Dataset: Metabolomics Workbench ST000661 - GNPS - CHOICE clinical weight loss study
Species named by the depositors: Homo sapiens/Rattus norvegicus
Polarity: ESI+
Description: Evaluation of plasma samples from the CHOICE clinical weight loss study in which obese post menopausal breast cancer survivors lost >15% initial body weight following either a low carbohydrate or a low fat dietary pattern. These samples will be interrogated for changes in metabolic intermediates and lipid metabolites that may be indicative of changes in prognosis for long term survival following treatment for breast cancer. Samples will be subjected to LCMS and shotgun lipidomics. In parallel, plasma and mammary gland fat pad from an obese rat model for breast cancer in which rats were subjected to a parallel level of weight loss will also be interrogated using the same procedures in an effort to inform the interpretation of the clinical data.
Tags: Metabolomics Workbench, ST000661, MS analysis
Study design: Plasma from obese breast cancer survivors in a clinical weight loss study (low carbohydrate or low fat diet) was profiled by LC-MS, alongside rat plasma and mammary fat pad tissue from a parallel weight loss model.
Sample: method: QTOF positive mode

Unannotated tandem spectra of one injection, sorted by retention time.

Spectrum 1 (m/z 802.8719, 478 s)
strong (>30%): 184.0738 185.0760
medium (5-30%): 125.0004 784.6746 800.1407
weak (<5%): 86.0987

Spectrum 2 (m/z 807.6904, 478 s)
strong (>30%): 807.6911
medium (5-30%): 624.6245 748.6176
weak (<5%): 184.0742 185.0756 388.3000 420.3243 449.3539 594.6209 618.6191 624.5702 624.6629 748.5150 805.1361

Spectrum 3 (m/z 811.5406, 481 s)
strong (>30%): 217.0175 617.5115 811.5391
medium (5-30%): 184.0726 631.6215 752.5832 793.6749
weak (<5%): 262.2536 263.2553 613.6124 617.1786 617.5685 630.6167 752.5274

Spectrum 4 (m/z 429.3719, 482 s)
strong (>30%): 165.0922 195.0345 371.0560 429.3696
medium (5-30%): 116.9645 165.1028 191.1086 205.1230 235.0672

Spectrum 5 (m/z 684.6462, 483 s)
strong (>30%): 341.0204 355.0758 429.0877 666.6445 684.6490
medium (5-30%): 207.0332 221.0856 266.9977 281.0528 282.2772 324.9814 400.9849 648.6412 666.6241

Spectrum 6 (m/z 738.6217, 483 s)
strong (>30%): 465.3573 738.6230
medium (5-30%): 280.2670 339.2940 359.2530 467.3831 549.4892 577.5305 616.3812 703.5840
weak (<5%): 282.2779 361.2704

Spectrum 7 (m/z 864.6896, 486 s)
strong (>30%): 864.6888
medium (5-30%): 184.0753 670.6037 805.6315
weak (<5%): 669.5966 669.6363 680.6220 681.6260 681.6564 805.5794 805.6844 837.6892 841.1652

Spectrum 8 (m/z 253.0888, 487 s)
strong (>30%): 59.0642 116.9685 195.0363
medium (5-30%): 134.9793 253.0882
weak (<5%): 88.9393 114.9553

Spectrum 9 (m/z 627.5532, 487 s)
strong (>30%): 627.5495
medium (5-30%): 327.2874 339.2969 592.5356 592.5577
weak (<5%): 59.0701 262.2592 328.2894 340.3084 592.5835

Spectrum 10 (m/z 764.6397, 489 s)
strong (>30%): 491.3743 579.5370 764.6362
medium (5-30%): 467.3724 575.5057
weak (<5%): 184.0776 282.2749 306.2815 340.2827 465.3552 762.2021

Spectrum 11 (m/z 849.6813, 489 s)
strong (>30%): 849.6745
medium (5-30%): 666.6152 790.6093
weak (<5%): 184.0741 666.6561 790.6479 847.0037

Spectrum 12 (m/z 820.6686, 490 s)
strong (>30%): 184.0752 186.0789 761.6303
medium (5-30%): 185.0751 187.0739

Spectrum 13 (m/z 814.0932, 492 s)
strong (>30%): 184.0738
medium (5-30%): 86.1005

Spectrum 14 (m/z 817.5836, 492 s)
strong (>30%): 184.0737
medium (5-30%): 185.0764 186.0791 815.7004
weak (<5%): 125.0009 799.7001 815.1218

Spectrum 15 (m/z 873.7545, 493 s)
strong (>30%): 815.6993
medium (5-30%): 184.0731 873.7522
weak (<5%): 814.5754

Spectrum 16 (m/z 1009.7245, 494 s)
strong (>30%): 815.7008
medium (5-30%): 184.0742 1009.7275

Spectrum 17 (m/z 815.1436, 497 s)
strong (>30%): 184.0732 427.0107 603.0302 621.0387 797.0566
medium (5-30%): 445.0267
weak (<5%): 232.9860 324.9069 324.9365 560.9791 797.1206 797.6891 813.0898 815.1522

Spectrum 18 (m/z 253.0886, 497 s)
strong (>30%): 59.0639 116.9687 195.0364
medium (5-30%): 134.9795 253.0923
weak (<5%): 88.9370 114.9521 152.9924

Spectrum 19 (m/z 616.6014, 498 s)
strong (>30%): 616.6049
medium (5-30%): 250.2515 262.2518 264.2726 280.2620 598.5858

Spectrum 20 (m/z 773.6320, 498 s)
strong (>30%): 614.6221 632.6334
medium (5-30%): 184.0744 264.2690 392.3872 755.6403
weak (<5%): 712.5949

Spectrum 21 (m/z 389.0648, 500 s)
strong (>30%): 116.9687 195.0363
medium (5-30%): 371.0544 389.0660
weak (<5%): 134.9790 152.9886

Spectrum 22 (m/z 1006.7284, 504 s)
strong (>30%): 1006.7268
medium (5-30%): 195.0371 599.5037 627.5309 632.6325 794.6879 812.6082 812.6884
weak (<5%): 116.9680 264.2704 282.2793 650.6309 812.7202 946.5395

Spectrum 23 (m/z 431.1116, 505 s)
strong (>30%): 195.0365 237.0838
medium (5-30%): 116.9686 431.1107
weak (<5%): 134.9791 152.9872

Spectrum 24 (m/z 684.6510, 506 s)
strong (>30%): 684.6461
medium (5-30%): 282.2799 341.2979 648.6388 666.6371
weak (<5%): 282.2943 300.2921

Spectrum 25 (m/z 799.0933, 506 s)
strong (>30%): 217.0183 411.0463 605.0737
medium (5-30%): 587.0491 781.0797 799.0903
weak (<5%): 587.0695

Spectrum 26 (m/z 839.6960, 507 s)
strong (>30%): 645.5976 839.6900
medium (5-30%): 217.0171 644.5965 645.5359 656.6254 780.6175
weak (<5%): 645.5488 762.5034 779.5667

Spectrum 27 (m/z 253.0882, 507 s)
strong (>30%): 59.0641 116.9684 195.0356
medium (5-30%): 253.0896
weak (<5%): 88.9394 114.9514 134.9804 152.9890 193.0058

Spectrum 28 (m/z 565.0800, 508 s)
strong (>30%): 371.0550
medium (5-30%): 195.0369 310.9970 329.0087 565.0818
weak (<5%): 116.9684 268.9489 353.0423

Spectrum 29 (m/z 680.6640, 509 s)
strong (>30%): 680.6669
medium (5-30%): 59.0656 670.6182
weak (<5%): 264.2745 383.3128 407.3192 547.4597 551.3242 575.5012 604.6059 662.6298 663.4587 663.4777

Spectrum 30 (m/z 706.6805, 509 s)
strong (>30%): 706.6819
medium (5-30%): 59.0645
weak (<5%): 59.0871 629.5345 630.6172 630.6526 704.3883 704.4549

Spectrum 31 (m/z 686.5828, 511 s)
strong (>30%): 686.5345 686.5828
medium (5-30%): 686.4131 686.4649 686.6238

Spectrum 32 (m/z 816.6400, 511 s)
strong (>30%): 184.0727 195.0364
medium (5-30%): 185.0772 604.6093 622.6241 798.7054
weak (<5%): 116.9686 134.9826 495.4041 622.0153 758.5547 798.0526

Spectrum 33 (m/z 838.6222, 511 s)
strong (>30%): 644.5909 838.6279
medium (5-30%): 217.0195 779.6107
weak (<5%): 655.6287 773.5483 780.5494

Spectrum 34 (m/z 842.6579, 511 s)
strong (>30%): 195.0357 842.6652
medium (5-30%): 116.9720 184.0769 630.6086 644.5969 644.6185 782.5814 784.5783 840.0048

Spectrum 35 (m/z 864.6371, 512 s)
strong (>30%): 670.6102
medium (5-30%): 217.0202 864.6272
weak (<5%): 743.4683

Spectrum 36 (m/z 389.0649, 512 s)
strong (>30%): 116.9688 195.0362
medium (5-30%): 371.0554 389.0640
weak (<5%): 134.9793 152.9901 329.0093

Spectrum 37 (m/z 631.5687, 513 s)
strong (>30%): 631.5710
medium (5-30%): 262.2533 263.2578 264.2693 265.2718 280.2642 613.6099
weak (<5%): 121.1038 251.2573 281.2615 281.2859 282.2849 601.6144 613.5710

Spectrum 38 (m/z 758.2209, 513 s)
strong (>30%): 758.2215
medium (5-30%): 281.0515 341.0178 355.0693 415.0379 429.0882 503.1057
weak (<5%): 147.0657 207.0341 221.0850 266.9998 295.1002 326.9657 741.1895

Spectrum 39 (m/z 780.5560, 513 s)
strong (>30%): 780.5499
medium (5-30%): 507.4038 721.4758 745.6252
weak (<5%): 146.9852 147.0663 184.0709 281.0555 341.0189 355.0737 597.4880 597.5068 744.4612

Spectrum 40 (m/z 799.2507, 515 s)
strong (>30%): 217.0173 411.0471 605.0743
medium (5-30%): 587.0546 781.0835

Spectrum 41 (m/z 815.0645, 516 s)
strong (>30%): 427.0119 603.0292 621.0403 797.0565 815.0714
medium (5-30%): 324.9090 445.0218
weak (<5%): 184.0725 232.9819 518.9403

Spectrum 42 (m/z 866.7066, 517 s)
strong (>30%): 672.6259 866.6990
medium (5-30%): 217.0184 781.5521 807.6417
weak (<5%): 184.0735 671.6151 672.5579 683.6508 683.6769 808.5851 848.6985

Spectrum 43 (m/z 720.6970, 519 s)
strong (>30%): 579.5308 720.6987
medium (5-30%): 59.0635 184.0695 590.4572
weak (<5%): 253.2482

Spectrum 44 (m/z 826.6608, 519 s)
strong (>30%): 826.6608
medium (5-30%): 184.0751 195.0365 766.6299 767.5906
weak (<5%): 264.2675 458.8255 632.6334 688.6179 722.5739 766.5918 767.5295 780.5431

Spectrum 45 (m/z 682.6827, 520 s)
strong (>30%): 59.0668 184.0715 383.3262 488.9406 609.3978 619.6141 622.4170 664.6725
medium (5-30%): 59.0618 384.3363 619.6364 664.6476

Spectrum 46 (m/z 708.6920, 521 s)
strong (>30%): 708.6964
medium (5-30%): 59.0635 59.0743
weak (<5%): 655.5455

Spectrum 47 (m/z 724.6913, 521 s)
strong (>30%): 664.4431 724.6825
medium (5-30%): 59.0629 264.2754 308.2993 369.3433 439.2014 614.4558 619.6162 658.6010 658.6461 706.5289 706.5627 707.5060

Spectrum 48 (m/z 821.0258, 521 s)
strong (>30%): 626.9982
medium (5-30%): 393.0329 433.0253 450.9778 521.4185 540.8862 584.9578 627.0432 803.0584 821.0364
weak (<5%): 238.9992 627.0711

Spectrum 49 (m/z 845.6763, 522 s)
strong (>30%): 184.0735 845.6782
medium (5-30%): 185.0751 195.0361 546.4316 580.5422 658.6063 659.6154 660.6043 725.6117 743.6057 785.5533 785.6166 785.6647

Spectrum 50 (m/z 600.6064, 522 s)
strong (>30%): 264.2686 600.6045
medium (5-30%): 250.2491

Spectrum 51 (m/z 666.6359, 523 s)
strong (>30%): 264.2673 648.6291 666.6432
medium (5-30%): 236.2352 250.2568 252.2670 311.2981 630.6353 648.6639
weak (<5%): 268.2644 339.2915

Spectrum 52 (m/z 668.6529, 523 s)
strong (>30%): 650.6387 668.6533
medium (5-30%): 632.6359
weak (<5%): 60.0470 156.1393 264.2697 282.2752 297.2824 300.2944 368.3823 412.3767 633.5967

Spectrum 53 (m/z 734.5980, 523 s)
strong (>30%): 734.5923
medium (5-30%): 184.0718 356.9745 418.3420 432.3465
weak (<5%): 185.0831 393.3011 609.2536

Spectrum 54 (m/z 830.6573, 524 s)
strong (>30%): 195.0360
medium (5-30%): 116.9690 184.0728
weak (<5%): 618.6191 647.5164 770.6058

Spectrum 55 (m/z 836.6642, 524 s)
strong (>30%): 642.6372 836.6583
medium (5-30%): 361.2751 476.3897
weak (<5%): 184.0720 484.2770 653.6031 695.6214 695.6633 716.4552 777.5880 777.6071 818.6395

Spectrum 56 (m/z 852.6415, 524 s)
strong (>30%): 658.6097 852.6402
medium (5-30%): 217.0182
weak (<5%): 184.0733

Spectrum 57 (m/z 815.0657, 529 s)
strong (>30%): 427.0102 603.0276 621.0390 797.0583 815.0689
weak (<5%): 184.0738 232.9809 324.9050 340.9031 445.0208 500.9179

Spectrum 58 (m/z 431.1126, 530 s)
strong (>30%): 195.0359 237.0835
medium (5-30%): 116.9686 431.1124
weak (<5%): 134.9790

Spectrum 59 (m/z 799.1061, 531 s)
strong (>30%): 217.0180 411.0463 605.0737
medium (5-30%): 587.0530 781.0837 799.1058
weak (<5%): 393.0407

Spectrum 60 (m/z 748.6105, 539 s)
strong (>30%): 748.6097
medium (5-30%): 184.0749 432.3421 572.4494 629.5411 658.5776 713.5732 731.6013
weak (<5%): 385.2732 460.3782

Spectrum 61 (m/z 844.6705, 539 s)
strong (>30%): 195.0359 786.6017 844.6593
medium (5-30%): 116.9695 184.0729 502.3330 562.4573 574.4906 632.6345 784.6155 826.5929 827.6970
weak (<5%): 590.4658 601.5190

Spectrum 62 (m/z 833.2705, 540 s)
strong (>30%): 281.0506 355.0703 356.0716
medium (5-30%): 221.0849 222.0832 282.0544 341.0240 356.0954 400.9891 415.0344 429.0851 430.0891 504.1034 578.1265

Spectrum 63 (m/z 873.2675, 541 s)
strong (>30%): 873.2579
medium (5-30%): 184.0762
weak (<5%): 59.0606 59.0649 356.0609

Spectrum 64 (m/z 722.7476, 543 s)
strong (>30%): 59.0642
medium (5-30%): 278.2929 369.3503 425.3603 449.3639 477.3952 507.4405 579.5383 581.5370 646.6495 664.6657 686.6493 705.5063 720.4105

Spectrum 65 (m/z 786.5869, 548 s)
strong (>30%): 358.2160 786.5897
medium (5-30%): 184.0730
weak (<5%): 165.0913 491.4108

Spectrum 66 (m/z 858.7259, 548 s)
strong (>30%): 195.0357 858.7272
medium (5-30%): 184.0735
weak (<5%): 116.9679 599.4999 600.5003 601.5103 646.6594 675.5152 763.5131 775.5475 793.5341 823.6021 841.6822

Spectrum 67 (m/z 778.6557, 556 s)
strong (>30%): 473.3277 743.6215 778.6609
medium (5-30%): 221.0480 237.0410 491.3375 725.6093 731.5826 760.6339 761.6248
weak (<5%): 193.0173 209.0106 221.0673 461.2954

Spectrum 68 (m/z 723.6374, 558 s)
strong (>30%): 59.0669 663.4444 663.4749 700.6568 723.6464
medium (5-30%): 495.2598 505.2247 551.3207 688.6418
weak (<5%): 281.0108

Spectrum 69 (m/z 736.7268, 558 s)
strong (>30%): 431.2849 437.3683 463.3817 549.4890 577.5139 701.5710 736.7238
medium (5-30%): 179.0011 439.3742 465.3936 491.3994 521.4573 701.5970 719.6105

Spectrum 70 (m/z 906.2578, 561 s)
strong (>30%): 906.2573
medium (5-30%): 341.0168 355.0710 369.1194 429.0875 503.0978
weak (<5%): 221.0933 267.0007 281.0533 415.0258 651.1488 882.7278 889.2264

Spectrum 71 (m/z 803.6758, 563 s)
strong (>30%): 743.6203 785.6780 803.6843
medium (5-30%): 184.0732 221.0466 473.3310 530.3775 701.5939 725.6206 761.6417 785.5842 785.7476
weak (<5%): 461.2971 743.5779

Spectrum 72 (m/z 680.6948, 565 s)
strong (>30%): 369.3492 662.6807 680.6866
medium (5-30%): 147.1172 277.2176 284.2963 296.3325 607.3928 663.4542 663.5726
weak (<5%): 295.2315 368.3934 551.3210 644.6622

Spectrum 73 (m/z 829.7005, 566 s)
strong (>30%): 829.6982
medium (5-30%): 184.0732
weak (<5%): 59.0636 489.4253 558.4645 573.4885 574.4720 601.5284 645.4783 646.4916 812.6539 826.8818 826.9811 827.0481

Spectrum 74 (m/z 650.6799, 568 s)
strong (>30%): 632.6624 650.6806
medium (5-30%): 268.3008 296.3333 382.4036
weak (<5%): 282.3155 282.3238 286.3109 314.3460 354.3792 368.3927 382.4190 538.4680 633.5982

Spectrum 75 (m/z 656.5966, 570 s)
strong (>30%): 309.0516 369.3480 591.3724 656.5901
medium (5-30%): 281.0114 337.0838 549.2856 579.3471 621.4210
weak (<5%): 135.1204 147.1141 161.1316

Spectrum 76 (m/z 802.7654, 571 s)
strong (>30%): 520.5048 802.7588
medium (5-30%): 184.0728 505.4258 507.4412 522.5224 531.4387 538.5193 559.4686 599.5055 601.5167 784.5709 784.7589 785.6642

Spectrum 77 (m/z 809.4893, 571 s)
strong (>30%): 809.4891
medium (5-30%): 146.9789 184.0713 551.4962 551.5194 552.4855 563.4729 577.5157
weak (<5%): 121.1188 417.4432 435.4651 549.4955

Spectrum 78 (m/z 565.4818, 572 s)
strong (>30%): 195.0352 371.0519 565.4822
medium (5-30%): 116.9663 310.9978 329.0046
weak (<5%): 95.0912 207.2094 268.9485 353.0457

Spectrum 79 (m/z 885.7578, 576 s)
strong (>30%): 573.4913 574.4913 575.5013 576.5059 578.5241 599.5027 600.5031 602.5212 868.7102
medium (5-30%): 549.5006 571.4756 577.5153 598.4920 601.5179

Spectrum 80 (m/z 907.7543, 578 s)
strong (>30%): 907.7516
medium (5-30%): 822.6668 871.6783
weak (<5%): 59.0645 595.4604 602.5244 605.5470 605.5731 623.5222 822.7087 825.7690 871.7137 889.7354 890.6834

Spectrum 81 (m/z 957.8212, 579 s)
strong (>30%): 957.8133
medium (5-30%): 59.0654 872.6819 897.6793
weak (<5%): 184.0800 737.7449 762.5944 763.6090 796.6598 897.5767 897.6475 899.6874 921.6862 940.7054

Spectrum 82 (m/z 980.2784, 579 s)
strong (>30%): 980.2741
medium (5-30%): 281.0480 355.0687 429.0890 503.1121
weak (<5%): 207.0333 221.0831 295.1030 326.9741 341.0129 415.0333 786.5911 963.2238 963.2544

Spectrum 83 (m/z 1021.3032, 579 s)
strong (>30%): 1021.3145
medium (5-30%): 633.1683 827.2106 1003.1155 1003.1913

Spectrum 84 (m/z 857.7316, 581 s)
strong (>30%): 857.7344
medium (5-30%): 59.0645 821.6638
weak (<5%): 195.0384 575.3771 599.5121 604.5413 762.5070 774.5470 792.5522 797.4517 797.5457 827.6655 840.6869

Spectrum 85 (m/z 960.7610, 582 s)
strong (>30%): 649.5229 943.7578
medium (5-30%): 339.2855 601.5178 615.5029 623.4955 647.5095 651.5355 673.4899 900.6646 900.7553 925.7599 925.7930 943.8116

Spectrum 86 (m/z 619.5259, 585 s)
strong (>30%): 619.5289
medium (5-30%): 281.2530
weak (<5%): 69.0717

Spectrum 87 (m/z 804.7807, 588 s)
strong (>30%): 522.5214 547.4691 603.5332 804.7790
medium (5-30%): 505.4238 507.4394 509.4564 521.4536 533.4560 540.5356 545.4546 559.4733 575.5018 786.7697

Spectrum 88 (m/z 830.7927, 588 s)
strong (>30%): 533.4537 535.4701 559.4717 571.4680 573.4869 599.5019 813.6962 830.7938
medium (5-30%): 531.4373 545.4560 548.5394 585.4909 587.5038 812.7777

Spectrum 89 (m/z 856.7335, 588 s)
strong (>30%): 856.7327
medium (5-30%): 551.5060 559.4722 561.4877 585.4866 599.5041 601.5136 771.6461 839.7055
weak (<5%): 571.4744 573.4829 597.4882 773.5456 798.6511

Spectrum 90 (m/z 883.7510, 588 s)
strong (>30%): 883.7427
medium (5-30%): 589.5148 798.6638
weak (<5%): 59.0641 578.5177 586.4347 589.5588 597.4813 599.4925 605.5068 615.5045 689.5844 763.5058 798.7084

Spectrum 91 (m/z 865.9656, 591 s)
strong (>30%): 576.5035 577.5128 578.5136 579.5289
medium (5-30%): 550.4897 551.5008 552.5006 575.4928 580.5235 583.4895 605.5397 606.5444 848.7343 851.7053
